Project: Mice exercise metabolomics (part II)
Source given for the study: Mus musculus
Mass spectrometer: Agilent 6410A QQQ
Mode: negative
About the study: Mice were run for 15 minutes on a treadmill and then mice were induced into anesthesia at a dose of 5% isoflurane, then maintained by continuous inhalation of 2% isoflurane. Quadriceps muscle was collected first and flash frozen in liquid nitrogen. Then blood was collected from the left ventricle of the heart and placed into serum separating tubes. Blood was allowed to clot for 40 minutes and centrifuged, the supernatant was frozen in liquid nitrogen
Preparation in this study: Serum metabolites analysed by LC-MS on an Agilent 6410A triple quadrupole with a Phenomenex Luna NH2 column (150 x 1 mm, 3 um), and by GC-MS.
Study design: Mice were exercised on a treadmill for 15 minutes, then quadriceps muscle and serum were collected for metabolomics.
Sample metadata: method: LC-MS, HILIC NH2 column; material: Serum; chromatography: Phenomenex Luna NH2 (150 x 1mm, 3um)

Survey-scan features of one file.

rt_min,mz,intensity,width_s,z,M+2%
15.09,513.293,7.0e2,15,-,-
15.10,501.271,9.0e2,17,-,-
15.10,461.278,8.5e2,12,-,-
15.12,161.844,1.3e3,17,-,-
15.14,297.823,9.5e2,5,-,-
15.14,515.285,6.7e2,34,-,-
15.15,212.932,1.1e3,36,-,-
15.15,195.905,7.2e2,11,-,-
15.15,174.838,6.9e2,20,-,-
15.17,143.109,1.1e3,43,-,-
15.17,132.871,8.1e2,22,-,-
15.19,214.917,1.7e3,67,-,-
15.19,294.893,7.5e2,13,-,-
15.20,325.022,2.0e3,28,-,-
15.20,489.281,1.4e3,69,-,-
15.22,268.903,1.5e3,34,-,-
15.22,330.923,1.3e3,36,-,-
15.22,285.102,8.8e2,6,-,-
15.22,444.245,6.7e2,20,-,-
15.27,335.904,9.1e2,53,-,-
15.27,198.956,9.1e2,22,-,-
15.27,177.039,8.3e2,10,-,-
15.30,199.175,7.3e2,17,-,-
15.30,168.837,6.6e2,8,-,-
15.32,433.298,1.2e3,19,-,-
15.32,256.240,1.0e3,35,-,-
15.32,259.924,8.2e2,36,-,-
15.32,208.076,8.1e2,9,-,-
15.32,327.020,7.2e2,31,-,-
15.34,289.913,1.2e3,17,-,-
15.34,270.939,1.1e3,13,-,-
15.34,195.036,1.1e3,46,-,-
15.34,173.960,1.1e3,33,-,-
15.34,501.265,7.8e2,20,-,-
15.35,515.280,6.6e2,18,-,-
15.37,997.013,8.7e2,53,-,-
15.39,325.022,1.8e3,65,1,-
15.39,157.126,1.8e3,43,-,-
15.39,211.934,1.1e3,35,-,-
15.40,219.847,7.9e2,10,-,-
